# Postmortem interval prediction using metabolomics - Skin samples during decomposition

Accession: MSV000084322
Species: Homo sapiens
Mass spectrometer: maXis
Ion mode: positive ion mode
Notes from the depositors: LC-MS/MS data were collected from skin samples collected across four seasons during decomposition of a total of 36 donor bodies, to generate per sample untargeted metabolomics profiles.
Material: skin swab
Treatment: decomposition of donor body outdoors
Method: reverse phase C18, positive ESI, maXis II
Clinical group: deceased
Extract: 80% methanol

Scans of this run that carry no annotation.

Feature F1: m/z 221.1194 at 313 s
- mz=105.013 | rel_int=83
- mz=105.032 | rel_int=273
- mz=106.073 | rel_int=99
- mz=141.130 | rel_int=107
- mz=163.049 | rel_int=196
- mz=163.075 | rel_int=999
- mz=163.188 | rel_int=53
- mz=177.060 | rel_int=90
- mz=217.036 | rel_int=86
- mz=221.118 | rel_int=315

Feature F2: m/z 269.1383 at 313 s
- mz=95.048 | rel_int=297
- mz=123.114 | rel_int=999
- mz=155.007 | rel_int=484
- mz=179.003 | rel_int=562
- mz=192.142 | rel_int=687
- mz=225.103 | rel_int=827
- mz=229.076 | rel_int=890
- mz=245.089 | rel_int=749
- mz=250.146 | rel_int=453
- mz=252.209 | rel_int=983
- mz=253.209 | rel_int=577
- mz=267.130 | rel_int=983
- mz=267.180 | rel_int=905

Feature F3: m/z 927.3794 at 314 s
- mz=167.086 | rel_int=56
- mz=179.083 | rel_int=56
- mz=193.104 | rel_int=29
- mz=305.186 | rel_int=37
- mz=365.215 | rel_int=80
- mz=425.234 | rel_int=41
- mz=507.254 | rel_int=37
- mz=567.270 | rel_int=34
- mz=627.280 | rel_int=60
- mz=628.293 | rel_int=36
- mz=687.304 | rel_int=37
- mz=688.307 | rel_int=45
- mz=747.322 | rel_int=76
- mz=748.323 | rel_int=50
- mz=807.339 | rel_int=91
- mz=867.286 | rel_int=76
- mz=867.347 | rel_int=122
- mz=868.374 | rel_int=101
- mz=923.006 | rel_int=170
- mz=924.016 | rel_int=98
- mz=925.035 | rel_int=31
- mz=927.381 | rel_int=999

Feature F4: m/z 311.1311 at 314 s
- mz=85.070 | rel_int=184
- mz=95.086 | rel_int=222
- mz=107.075 | rel_int=211
- mz=137.098 | rel_int=188
- mz=149.067 | rel_int=249
- mz=163.066 | rel_int=184
- mz=163.104 | rel_int=470
- mz=173.087 | rel_int=181
- mz=176.980 | rel_int=198
- mz=180.034 | rel_int=191
- mz=189.110 | rel_int=293
- mz=229.202 | rel_int=232
- mz=234.123 | rel_int=205
- mz=234.192 | rel_int=191
- mz=264.209 | rel_int=201
- mz=291.146 | rel_int=290
- mz=291.202 | rel_int=586
- mz=292.224 | rel_int=280
- mz=295.191 | rel_int=205
- mz=295.224 | rel_int=430
- mz=309.150 | rel_int=201
- mz=311.133 | rel_int=999

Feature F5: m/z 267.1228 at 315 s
- mz=95.084 | rel_int=349
- mz=105.028 | rel_int=199
- mz=137.130 | rel_int=179
- mz=169.145 | rel_int=116
- mz=219.179 | rel_int=286
- mz=247.225 | rel_int=320
- mz=249.151 | rel_int=344
- mz=251.202 | rel_int=213
- mz=265.209 | rel_int=165
- mz=265.251 | rel_int=150
- mz=267.126 | rel_int=999

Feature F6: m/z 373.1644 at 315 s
- mz=149.060 | rel_int=139
- mz=153.094 | rel_int=67
- mz=177.085 | rel_int=70
- mz=179.070 | rel_int=33
- mz=196.055 | rel_int=76
- mz=213.114 | rel_int=101
- mz=215.122 | rel_int=20
- mz=219.129 | rel_int=45
- mz=271.208 | rel_int=95
- mz=313.171 | rel_int=95
- mz=331.003 | rel_int=26
- mz=335.171 | rel_int=84
- mz=357.223 | rel_int=67
- mz=367.190 | rel_int=65
- mz=370.659 | rel_int=41
- mz=371.216 | rel_int=51
- mz=371.269 | rel_int=165
- mz=371.297 | rel_int=76
- mz=373.169 | rel_int=999

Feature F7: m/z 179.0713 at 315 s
- mz=109.026 | rel_int=87
- mz=119.068 | rel_int=36
- mz=121.030 | rel_int=265
- mz=157.951 | rel_int=83
- mz=175.006 | rel_int=91
- mz=179.074 | rel_int=999

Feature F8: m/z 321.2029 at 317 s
- mz=93.072 | rel_int=984
- mz=95.088 | rel_int=709
- mz=135.075 | rel_int=825
- mz=169.113 | rel_int=854
- mz=170.121 | rel_int=811
- mz=176.083 | rel_int=825
- mz=184.086 | rel_int=912
- mz=203.096 | rel_int=652
- mz=209.173 | rel_int=420
- mz=211.063 | rel_int=593
- mz=215.024 | rel_int=926
- mz=223.131 | rel_int=420
- mz=234.149 | rel_int=695
- mz=261.116 | rel_int=738
- mz=281.244 | rel_int=709
- mz=287.163 | rel_int=767
- mz=303.089 | rel_int=608
- mz=303.181 | rel_int=463
- mz=303.225 | rel_int=898
- mz=313.092 | rel_int=680
- mz=319.199 | rel_int=999
- mz=319.309 | rel_int=752

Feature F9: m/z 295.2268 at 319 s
- mz=99.084 | rel_int=295
- mz=125.054 | rel_int=453
- mz=125.093 | rel_int=333
- mz=131.078 | rel_int=300
- mz=135.110 | rel_int=393
- mz=139.070 | rel_int=267
- mz=155.118 | rel_int=562
- mz=159.066 | rel_int=273
- mz=163.113 | rel_int=431
- mz=177.112 | rel_int=376
- mz=178.997 | rel_int=273
- mz=183.126 | rel_int=420
- mz=189.121 | rel_int=480
- mz=217.205 | rel_int=289
- mz=237.218 | rel_int=273
- mz=259.185 | rel_int=382
- mz=260.207 | rel_int=284
- mz=275.163 | rel_int=366
- mz=277.169 | rel_int=431
- mz=277.216 | rel_int=835
- mz=278.217 | rel_int=399
- mz=279.229 | rel_int=999

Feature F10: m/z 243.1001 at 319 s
- mz=96.092 | rel_int=69
- mz=179.184 | rel_int=52
- mz=189.164 | rel_int=48
- mz=192.151 | rel_int=62
- mz=207.174 | rel_int=55
- mz=241.209 | rel_int=28
- mz=243.104 | rel_int=999

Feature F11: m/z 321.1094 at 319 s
- mz=185.093 | rel_int=130
- mz=189.111 | rel_int=169
- mz=193.018 | rel_int=130
- mz=195.099 | rel_int=229
- mz=227.147 | rel_int=229
- mz=229.947 | rel_int=123
- mz=259.205 | rel_int=127
- mz=262.212 | rel_int=134
- mz=263.085 | rel_int=98
- mz=265.257 | rel_int=106
- mz=270.006 | rel_int=151
- mz=271.275 | rel_int=98
- mz=284.300 | rel_int=106
- mz=285.108 | rel_int=165
- mz=285.172 | rel_int=98
- mz=301.291 | rel_int=362
- mz=303.179 | rel_int=116
- mz=319.200 | rel_int=436
- mz=319.241 | rel_int=134
- mz=319.270 | rel_int=155
- mz=319.310 | rel_int=915
- mz=321.114 | rel_int=999

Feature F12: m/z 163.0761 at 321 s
- mz=91.055 | rel_int=155
- mz=104.992 | rel_int=224
- mz=105.014 | rel_int=256
- mz=105.033 | rel_int=471
- mz=106.039 | rel_int=232
- mz=124.089 | rel_int=141
- mz=163.078 | rel_int=999
